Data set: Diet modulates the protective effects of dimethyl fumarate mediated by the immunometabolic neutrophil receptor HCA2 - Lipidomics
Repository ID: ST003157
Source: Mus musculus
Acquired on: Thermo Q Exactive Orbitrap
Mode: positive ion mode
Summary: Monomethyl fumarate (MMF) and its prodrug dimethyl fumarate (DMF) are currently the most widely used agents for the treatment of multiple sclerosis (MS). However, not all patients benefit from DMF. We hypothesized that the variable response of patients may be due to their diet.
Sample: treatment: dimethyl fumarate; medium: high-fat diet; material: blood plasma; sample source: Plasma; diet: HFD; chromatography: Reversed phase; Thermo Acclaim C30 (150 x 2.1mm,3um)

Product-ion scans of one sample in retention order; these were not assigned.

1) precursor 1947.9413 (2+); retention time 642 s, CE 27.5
INTENSE: m/z 599.5031, 723.4975, 782.5698, 783.5717
MODERATE: m/z 577.5258, 600.5048, 625.5199, 649.5219, 724.4985, 749.5102, 773.5175, 808.5875, 832.5872
FAINT: m/z 603.5371, 650.5270, 901.5941, 1542.1570, 2198.3582

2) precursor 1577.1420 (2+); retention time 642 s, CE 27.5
INTENSE: m/z 577.5205, 599.5024, 600.5070, 723.4963, 724.4966, 782.5696, 783.5732
MODERATE: m/z 578.5261, 784.5798, 1816.4827, 2134.4868
FAINT: m/z 289.9305, 317.6022, 478.3278, 514.3063, 752.8608, 1041.1455, 1201.4889

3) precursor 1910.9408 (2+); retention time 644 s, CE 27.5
INTENSE: m/z 265.2559, 338.5411, 370.6819, 507.5313, 649.5149, 723.4958, 782.5692, 908.1414, 1106.9498, 2585.8579, 2799.0857, 3465.4158

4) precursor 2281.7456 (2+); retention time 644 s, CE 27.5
INTENSE: m/z 545.6686, 760.5903, 761.5936, 4181.3892

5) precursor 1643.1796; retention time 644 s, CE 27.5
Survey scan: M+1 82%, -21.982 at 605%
INTENSE: m/z 146.9821, 649.5189, 650.5227, 773.5129, 774.5126, 832.5820
MODERATE: m/z 184.0741, 198.0902, 341.3080, 627.5408, 628.5382, 833.5881
FAINT: m/z 249.7551, 489.2415, 507.3000, 507.3675, 674.5248, 1146.0243

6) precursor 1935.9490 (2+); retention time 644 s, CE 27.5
INTENSE: m/z 599.5009, 600.5049, 625.5216, 723.4971, 782.5705, 783.5733, 808.5851
MODERATE: m/z 358.4442, 374.6339, 486.3727, 649.5212, 724.5009, 749.5102, 872.0774

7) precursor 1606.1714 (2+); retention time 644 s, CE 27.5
INTENSE: m/z 599.5000, 625.5184, 649.5189, 650.5258, 723.4997, 773.5126, 782.5684, 808.5830, 832.5857, 833.5889
MODERATE: m/z 577.5221, 600.5098, 627.5342, 724.5040, 749.5163, 774.5190, 783.5771, 809.5893

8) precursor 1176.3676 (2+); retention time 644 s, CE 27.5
INTENSE: m/z 184.0735, 372.9856, 393.7386, 577.5236, 599.5057, 600.5073, 625.5244, 626.5256, 689.6736, 723.5004, 724.5019, 749.5141, 782.5720, 783.5724, 808.5756, 1088.6854, 1832.7495, 2180.3484

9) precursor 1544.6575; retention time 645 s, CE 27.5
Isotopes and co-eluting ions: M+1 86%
INTENSE: m/z 184.0740
MODERATE: m/z 146.9823, 599.5002, 600.5048
FAINT: m/z 124.9998, 198.0897, 577.5212, 578.5266, 601.5137, 723.4974, 724.5036, 782.5659, 783.5764, 784.5834

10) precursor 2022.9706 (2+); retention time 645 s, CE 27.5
INTENSE: m/z 649.5188, 650.5220, 773.5110, 774.5106, 782.5662, 832.5854, 833.5837
MODERATE: m/z 577.5217, 599.5024, 627.5367, 723.4955, 724.5024, 783.5703
FAINT: m/z 808.5845, 824.6205, 832.4266, 834.6014, 2932.9968

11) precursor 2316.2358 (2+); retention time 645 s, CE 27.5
INTENSE: m/z 335.7150, 408.1995, 423.1586, 592.3102, 650.4263, 678.0604, 782.5703, 864.7992

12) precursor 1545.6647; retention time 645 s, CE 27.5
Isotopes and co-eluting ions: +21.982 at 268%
INTENSE: m/z 184.0740
FAINT: m/z 125.0000, 185.0771

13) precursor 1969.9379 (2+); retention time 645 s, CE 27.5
INTENSE: m/z 468.1053, 477.4952, 572.8134, 619.0421, 649.5237, 916.8713, 2939.5979, 3343.1272, 3818.7195

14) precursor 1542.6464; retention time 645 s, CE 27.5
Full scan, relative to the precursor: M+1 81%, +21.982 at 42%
INTENSE: m/z 146.9824, 184.0739, 577.5209, 599.5029, 723.4926, 782.5649
MODERATE: m/z 125.0007, 129.5036, 237.7954, 363.5110, 390.4034, 441.5574, 512.9700, 600.5063, 724.4954, 832.0332, 1297.7917, 1467.7568

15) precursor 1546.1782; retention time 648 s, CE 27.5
INTENSE: m/z 184.0740
MODERATE: m/z 185.0776
FAINT: m/z 124.9998

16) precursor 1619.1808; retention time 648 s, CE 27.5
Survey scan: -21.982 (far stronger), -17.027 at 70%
INTENSE: m/z 184.0740
FAINT: m/z 125.0002, 198.0898, 649.5220, 810.6057

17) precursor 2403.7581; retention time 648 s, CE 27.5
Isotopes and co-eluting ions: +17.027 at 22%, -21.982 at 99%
INTENSE: m/z 184.0740, 649.5193, 650.5247, 773.5131, 782.5708, 832.5954, 833.5886
MODERATE: m/z 507.3115, 577.5174, 599.5011, 627.5380, 723.4977, 1038.8802, 1200.9414, 1224.5332, 1363.9806, 1965.2469, 2192.9683

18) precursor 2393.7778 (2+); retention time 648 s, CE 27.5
INTENSE: m/z 649.5181, 650.5223, 760.5887, 786.6042, 810.6047, 811.6094, 832.5865, 1292.9401, 1570.1406
MODERATE: m/z 326.9142, 477.6019, 480.5155, 833.5909, 1034.5321

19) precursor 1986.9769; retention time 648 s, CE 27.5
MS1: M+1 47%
INTENSE: m/z 184.0740
MODERATE: m/z 203.4916, 383.6158, 475.8188, 501.5838, 607.6287, 649.5238, 650.5205, 773.5206, 832.5958, 1075.9772, 1210.8600, 1451.3977
FAINT: m/z 146.9820, 152.6740, 229.8967

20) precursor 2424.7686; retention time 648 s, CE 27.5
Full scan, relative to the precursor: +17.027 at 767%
INTENSE: m/z 184.0739
MODERATE: m/z 185.0773, 649.5202, 2142.1816
FAINT: m/z 181.4640, 198.0902, 215.8568, 238.3561, 350.1674, 642.8959, 650.5272, 828.1118, 854.2815

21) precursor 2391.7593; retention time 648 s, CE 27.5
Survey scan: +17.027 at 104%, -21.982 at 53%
INTENSE: m/z 184.0738, 649.5203
MODERATE: m/z 175.0703, 185.1648, 198.0895, 224.1764, 650.5200, 695.7024, 773.5210, 810.9760, 1253.9541

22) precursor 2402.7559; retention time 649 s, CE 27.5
INTENSE: m/z 184.0739, 649.5206, 773.5139, 832.5848
MODERATE: m/z 171.8439, 198.0900, 202.8529, 251.4556, 277.4709, 599.5010, 650.5240, 723.4990, 782.5745, 838.3159, 1129.3759, 1643.5814, 1776.9429

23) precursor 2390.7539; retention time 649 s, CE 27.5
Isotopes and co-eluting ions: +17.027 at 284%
INTENSE: m/z 184.0741
MODERATE: m/z 170.1556, 170.4587, 179.4715, 211.7841, 274.3235, 441.8214, 483.6705, 606.6518, 682.1844, 700.1583, 831.0157

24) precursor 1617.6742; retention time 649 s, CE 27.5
INTENSE: m/z 146.9815, 184.0738, 649.5205, 773.5107
MODERATE: m/z 126.4825, 139.5342, 146.7299, 179.5385, 201.5804, 260.5195, 302.5072, 392.0570, 584.5101, 818.9420, 948.6426

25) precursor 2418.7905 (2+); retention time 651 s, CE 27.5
INTENSE: m/z 649.5173, 650.5192, 773.5170, 810.6039, 811.6113, 832.5851, 833.5874
MODERATE: m/z 774.5168, 782.5742, 783.5693, 786.6072, 812.6031, 824.6182, 834.5943, 1597.2013, 1620.1857, 2617.2114, 4139.6436

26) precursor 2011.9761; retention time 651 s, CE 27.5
INTENSE: m/z 184.0740, 649.5193
MODERATE: m/z 146.9817, 198.0897, 650.5225, 723.4966, 773.5093, 774.5115, 810.6048, 832.5842, 833.5839
FAINT: m/z 185.0777, 280.1328, 336.3770, 581.8569, 826.6871, 960.6633, 1473.5184

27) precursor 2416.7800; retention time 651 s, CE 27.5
INTENSE: m/z 184.0739, 649.5179, 832.5855
MODERATE: m/z 198.0896, 650.5240, 773.5200, 774.5181, 810.6034, 833.5920
FAINT: m/z 182.9395, 185.0778, 316.4212, 320.7486, 350.6306, 460.5434, 702.1989, 818.5560, 1245.0626

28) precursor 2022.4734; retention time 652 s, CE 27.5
INTENSE: m/z 184.0737, 649.5148, 650.5247, 773.5191, 832.5949
MODERATE: m/z 146.9824, 158.0407, 163.9873, 198.0898, 209.6209, 247.4511, 428.4600, 458.9339, 463.1137, 511.8034, 1196.5293

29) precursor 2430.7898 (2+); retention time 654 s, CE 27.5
INTENSE: m/z 810.6035, 811.6064, 1620.2008
MODERATE: m/z 649.5184, 650.5209, 773.5120, 824.6212, 832.5866, 833.5936, 1621.1989
FAINT: m/z 524.3741, 774.5153, 808.5872, 834.5976

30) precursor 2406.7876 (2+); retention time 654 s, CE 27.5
INTENSE: m/z 810.6044, 811.6106
MODERATE: m/z 337.2261, 463.2754, 465.7321, 650.5199, 760.5848, 761.6053, 774.5052, 786.5986, 812.6008, 1356.9065, 1620.1874, 1621.1981, 2951.4995, 3763.1636

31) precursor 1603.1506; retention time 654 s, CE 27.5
INTENSE: m/z 184.0740
MODERATE: m/z 185.0767
FAINT: m/z 124.9998, 454.2155, 507.4022, 507.4745, 620.0466, 810.6094, 1122.6764

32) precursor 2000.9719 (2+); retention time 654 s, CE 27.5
INTENSE: m/z 760.5891, 810.6057, 811.6118
MODERATE: m/z 363.2425, 405.2377, 456.3886, 594.9003, 943.8897, 1570.1847, 1621.2012, 2107.4558
FAINT: m/z 334.1863

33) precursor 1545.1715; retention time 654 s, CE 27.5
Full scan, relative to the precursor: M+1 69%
INTENSE: m/z 184.0739
FAINT: m/z 130.0153, 149.7775, 162.4047, 175.1768, 175.6228, 185.0778, 254.3207, 256.2491, 257.5483, 271.4874, 600.8658, 795.8992, 898.9628, 1525.0820

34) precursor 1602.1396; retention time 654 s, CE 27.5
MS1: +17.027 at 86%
INTENSE: m/z 184.0740
FAINT: m/z 125.0000, 185.0772, 810.6049, 1449.6226

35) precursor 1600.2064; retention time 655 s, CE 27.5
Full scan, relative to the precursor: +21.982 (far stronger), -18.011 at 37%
INTENSE: m/z 184.0739
MODERATE: m/z 185.0772, 186.0779
FAINT: m/z 125.0001, 266.2796, 341.2333

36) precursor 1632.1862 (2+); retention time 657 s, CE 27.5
INTENSE: m/z 649.5186, 650.5212, 773.5116, 774.5149, 810.6034, 832.5853, 833.5883
MODERATE: m/z 526.3315, 627.5372, 811.6038, 834.5884, 1632.1797
FAINT: m/z 341.3071, 506.3647, 628.5408, 651.5283, 821.6290, 824.6185

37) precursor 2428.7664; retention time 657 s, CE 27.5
INTENSE: m/z 184.0739, 649.5193, 650.5214, 773.5116, 832.5869, 833.5919
MODERATE: m/z 198.0892, 599.5023, 627.5388, 651.5264, 723.4974, 774.5156, 782.5703
FAINT: m/z 341.3068, 489.2423, 600.5124, 775.5118, 783.5803

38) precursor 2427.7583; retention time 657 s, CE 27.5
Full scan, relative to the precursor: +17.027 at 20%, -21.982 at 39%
INTENSE: m/z 184.0740, 649.5182, 650.5231, 773.5134, 832.5872
MODERATE: m/z 198.0900, 599.5085, 627.5392, 723.5018, 774.5162, 824.6186, 833.5845
FAINT: m/z 243.9481, 307.5379, 334.9329, 348.6779, 628.5566

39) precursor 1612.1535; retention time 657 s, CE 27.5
INTENSE: m/z 184.0740
MODERATE: m/z 1325.2396
FAINT: m/z 124.9999, 132.7728, 153.9981, 168.9595, 376.1102, 382.2088, 655.8621

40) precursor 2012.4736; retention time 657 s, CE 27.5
INTENSE: m/z 184.0739, 649.5181
MODERATE: m/z 146.9822, 185.0771, 198.0892, 650.5242, 773.5123, 774.5139, 832.5823, 833.5940
FAINT: m/z 434.0231, 474.2074, 577.5221, 599.5027, 627.5370, 782.5719, 810.6003, 1387.0762

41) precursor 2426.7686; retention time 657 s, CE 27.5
INTENSE: m/z 184.0741, 507.2502, 649.5197, 650.5279, 773.5102, 832.5879
MODERATE: m/z 198.0894, 612.9395, 616.2264, 682.5915, 699.7527, 750.6382, 833.5953, 1294.8978, 1516.3021, 1600.1600, 1600.5757, 1635.9463

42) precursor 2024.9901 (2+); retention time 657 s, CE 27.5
INTENSE: m/z 810.6031, 811.6060
MODERATE: m/z 649.5159, 650.5239, 773.5103, 812.6099, 832.5850, 833.5917, 1620.2003, 1621.2012
FAINT: m/z 774.5189, 808.5871, 824.6116, 1622.2194

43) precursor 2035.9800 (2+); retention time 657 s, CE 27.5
INTENSE: m/z 649.5186, 650.5218, 773.5117, 774.5161, 810.6028, 832.5853, 833.5874
MODERATE: m/z 627.5366, 811.6044, 824.6222, 834.5909, 1642.1826, 1643.1744
FAINT: m/z 651.5258, 775.5135, 808.5869, 1620.1981, 1621.2076

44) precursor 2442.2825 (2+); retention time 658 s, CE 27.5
INTENSE: m/z 649.5186, 650.5218, 773.5110, 774.5159, 810.6031, 832.5854, 833.5883
MODERATE: m/z 625.5190, 627.5381, 651.5231, 775.5194, 808.5860, 811.6034, 824.6191, 834.5936, 1642.1859, 1643.1798
FAINT: m/z 1620.1920

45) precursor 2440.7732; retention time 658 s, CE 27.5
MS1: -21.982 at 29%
INTENSE: m/z 184.0739, 649.5189, 650.5203, 773.5115, 832.5872
MODERATE: m/z 198.0893, 625.5208, 627.5373, 749.5170, 774.5153, 810.5994, 833.5856
FAINT: m/z 185.0766, 341.3056, 651.5234, 773.6437, 808.5829, 811.6052

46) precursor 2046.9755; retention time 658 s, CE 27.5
INTENSE: m/z 649.5186, 773.5118, 832.5848
MODERATE: m/z 146.9822, 184.0744, 198.0897, 341.3059, 627.5386, 650.5215, 774.5201
FAINT: m/z 489.2419, 506.3640, 526.3348, 527.3351, 832.7318, 833.5930

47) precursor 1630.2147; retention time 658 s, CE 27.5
INTENSE: m/z 184.0740
MODERATE: m/z 649.5148, 773.5159, 832.5883
FAINT: m/z 125.0003, 146.9823, 310.1660, 625.5179, 799.1420, 810.6067, 1202.5658

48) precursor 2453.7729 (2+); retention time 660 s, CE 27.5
INTENSE: m/z 649.5187, 650.5222, 773.5114, 774.5153, 832.5853, 833.5881
MODERATE: m/z 627.5364, 651.5250, 834.5901, 1642.1898, 1643.1812
FAINT: m/z 341.3060, 489.2376, 628.5388, 775.5185, 824.6185, 825.6219, 1644.1674

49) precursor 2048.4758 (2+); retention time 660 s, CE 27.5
INTENSE: m/z 649.5189, 650.5221, 773.5115, 774.5148, 832.5855, 833.5884
MODERATE: m/z 627.5366, 651.5263, 834.5936
FAINT: m/z 341.3059, 489.2404, 628.5396, 775.5190, 824.6204, 1642.1881, 1643.1781, 1644.1873

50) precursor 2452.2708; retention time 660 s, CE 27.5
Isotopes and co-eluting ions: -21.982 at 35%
INTENSE: m/z 649.5187, 773.5115, 832.5848
MODERATE: m/z 184.0739, 198.0896, 627.5375, 650.5228, 774.5153, 833.5867
FAINT: m/z 341.3054, 489.2413, 526.3331, 824.6218

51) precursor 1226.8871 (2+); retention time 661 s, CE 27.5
INTENSE: m/z 184.0740, 649.5193, 650.5215, 773.5103, 832.5843
MODERATE: m/z 625.5202, 651.5298, 774.5115, 810.6048, 833.5875, 834.5934
FAINT: m/z 497.3783, 506.3696, 526.3317, 627.5313, 749.5045, 1103.5242, 2305.0623

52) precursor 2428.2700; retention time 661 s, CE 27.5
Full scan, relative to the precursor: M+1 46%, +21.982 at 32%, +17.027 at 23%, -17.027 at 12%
INTENSE: m/z 649.5185, 650.5193, 773.5107, 832.5856
MODERATE: m/z 184.0739, 198.0895, 599.5013, 627.5404, 723.4989, 774.5097, 782.5721, 833.5789
FAINT: m/z 341.3059, 625.5117, 628.5465, 1172.7391, 1320.1312, 2239.4624

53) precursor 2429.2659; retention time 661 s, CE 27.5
INTENSE: m/z 184.0740, 649.5185, 650.5208, 773.5124, 832.5864, 833.5886
MODERATE: m/z 198.0901, 599.5032, 600.5051, 625.5219, 627.5400, 651.5285, 774.5161, 775.5212, 782.5695, 783.5715
FAINT: m/z 341.3096, 834.5933

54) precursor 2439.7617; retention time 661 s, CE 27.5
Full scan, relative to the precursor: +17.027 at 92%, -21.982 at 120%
INTENSE: m/z 184.0739, 649.5209, 650.5248, 773.5093, 832.5886
MODERATE: m/z 198.0896, 329.5601, 774.5209, 833.5860, 912.9622, 1195.0145, 1689.3970

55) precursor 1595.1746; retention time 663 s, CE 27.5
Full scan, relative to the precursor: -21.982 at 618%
INTENSE: m/z 146.9823, 184.0739, 625.5193, 626.5221, 749.5114, 808.5858
MODERATE: m/z 198.0899, 603.5381, 604.5394, 750.5157, 809.5875
FAINT: m/z 124.9998, 465.2394, 649.5175

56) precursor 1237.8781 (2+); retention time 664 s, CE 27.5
INTENSE: m/z 649.5189, 650.5211, 773.5169, 832.5862
MODERATE: m/z 222.5143, 362.6297, 428.7967, 477.5468, 627.5397, 774.5146, 833.5906, 1427.2240, 1852.0074
FAINT: m/z 247.1882

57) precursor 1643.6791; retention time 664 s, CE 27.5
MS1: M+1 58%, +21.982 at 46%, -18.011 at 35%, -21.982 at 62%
INTENSE: m/z 146.9821, 649.5188, 650.5218, 773.5089, 774.5157, 832.5867
MODERATE: m/z 184.0742, 341.3047, 342.3097, 627.5371, 651.5284, 833.5775, 1242.3899
FAINT: m/z 198.0890, 534.3389, 625.5283, 730.8080, 751.3480

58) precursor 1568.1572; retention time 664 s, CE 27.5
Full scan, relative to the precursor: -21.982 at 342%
INTENSE: m/z 184.0740
MODERATE: m/z 146.9816, 599.4990, 625.5183, 749.5128, 782.5721
FAINT: m/z 111.2640, 125.0007, 144.2201, 199.6775, 203.9797, 223.8265, 382.3503

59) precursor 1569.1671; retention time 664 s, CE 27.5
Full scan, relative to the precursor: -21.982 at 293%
INTENSE: m/z 184.0739
MODERATE: m/z 146.9818, 599.5086, 600.5106, 625.5244, 1265.1321
FAINT: m/z 114.5474, 160.1184, 162.4170, 178.2951, 185.0768, 215.6679, 292.5896, 305.3247, 378.7216, 682.0626, 772.0742, 1203.2799

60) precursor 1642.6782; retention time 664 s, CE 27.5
INTENSE: m/z 649.5186, 773.5156, 832.5841
MODERATE: m/z 146.9821, 198.0903, 341.3076, 625.5224, 627.5450, 649.6208, 650.5287, 774.5195
FAINT: m/z 184.0738, 489.2422, 545.4009, 833.6069, 983.6490, 1259.3556, 1292.4652

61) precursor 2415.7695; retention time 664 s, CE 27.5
INTENSE: m/z 184.0737, 198.0896, 502.3328, 603.5350, 625.5206, 626.5227, 649.5190, 749.5081, 750.5109, 773.5154, 808.5864, 809.5912, 832.5925
MODERATE: m/z 331.0356, 535.6359, 627.5300, 871.7913, 1830.1539

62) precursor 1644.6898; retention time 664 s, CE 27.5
INTENSE: m/z 146.9818, 184.0740, 649.5170, 650.5248, 651.5314, 773.5121
MODERATE: m/z 125.1525, 137.6448, 143.7825, 145.5921, 216.1170, 222.6691, 369.1704, 391.7182, 628.5444, 774.5118, 779.3174, 834.5937

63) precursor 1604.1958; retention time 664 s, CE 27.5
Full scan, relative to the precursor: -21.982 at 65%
INTENSE: m/z 184.0742
MODERATE: m/z 123.6393, 146.9821, 198.0896, 288.2067, 296.0430, 377.9983, 382.6141, 625.5213, 809.5875, 1283.1771, 1338.1318

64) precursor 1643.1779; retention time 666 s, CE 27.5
INTENSE: m/z 113.8818, 139.7543, 158.5411, 178.5628, 182.8320, 192.2720, 193.4977, 222.7287, 280.4272, 329.8648, 650.5293, 1413.2566

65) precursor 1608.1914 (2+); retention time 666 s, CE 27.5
INTENSE: m/z 603.5362, 625.5189, 626.5214, 627.5308, 649.5170, 650.5213, 749.5100, 750.5129, 773.5166, 774.5150, 775.5256, 808.5825, 809.5881, 810.5944, 832.5887, 833.5864
MODERATE: m/z 834.6040, 1372.6544

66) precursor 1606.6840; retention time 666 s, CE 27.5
INTENSE: m/z 146.9823, 184.0739, 625.5184, 649.5198, 749.5101, 808.5874
MODERATE: m/z 198.0895, 603.5422, 626.5251, 750.5187, 773.5164, 809.5891, 832.5943
FAINT: m/z 124.9996, 129.8712, 332.4763, 420.2497, 584.4584

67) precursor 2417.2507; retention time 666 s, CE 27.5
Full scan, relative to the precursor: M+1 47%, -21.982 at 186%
INTENSE: m/z 177.8689, 184.0736, 217.8583, 221.8067, 342.5626, 365.4785, 625.5191, 649.5195, 699.4222, 749.5181, 791.7133, 808.5898, 868.2287

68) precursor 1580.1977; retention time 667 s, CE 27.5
INTENSE: m/z 184.0740
FAINT: m/z 534.1522, 853.1489, 958.2948

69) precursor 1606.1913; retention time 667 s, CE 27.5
INTENSE: m/z 184.0736, 625.5214
MODERATE: m/z 146.9819, 198.0910, 278.2251, 403.0725, 603.5409, 666.8760, 749.5115, 808.5919, 1207.2947, 1422.4739, 1453.7190
FAINT: m/z 125.0000, 140.0365, 146.8816

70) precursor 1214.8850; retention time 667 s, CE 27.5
INTENSE: m/z 91.9509, 146.9825, 625.5120
MODERATE: m/z 86.0965, 118.9248, 310.0309, 397.4577, 650.5114, 809.5774, 1182.4930

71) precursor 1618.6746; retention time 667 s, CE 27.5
INTENSE: m/z 146.9824, 184.0732, 625.5193, 649.5175, 749.5124, 773.5147, 808.5875, 832.5840
MODERATE: m/z 133.9365, 197.5263, 198.0888, 362.1458, 373.6026, 603.5345, 627.5308, 911.5447, 1195.1210, 1383.9327

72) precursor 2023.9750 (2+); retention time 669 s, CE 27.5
INTENSE: m/z 336.4624, 380.5768, 523.8533, 625.5167, 626.5279, 750.5173, 958.5399, 962.0858, 1174.6979, 1326.2186

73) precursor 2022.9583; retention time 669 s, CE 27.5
INTENSE: m/z 146.9818, 184.0737, 470.7167, 496.1395, 505.6893, 507.3259, 606.9454, 625.5240, 626.5187, 696.8286, 743.1428, 749.5234, 750.5055, 793.4260, 808.5910, 1317.3003, 1599.0203, 1758.6252

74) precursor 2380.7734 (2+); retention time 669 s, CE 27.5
INTENSE: m/z 625.5184, 749.5121, 808.5850, 809.5887
MODERATE: m/z 603.5370, 626.5211, 750.5146, 1594.1805, 1595.1903
FAINT: m/z 465.2380, 604.5417, 786.6044, 800.6147, 810.5917
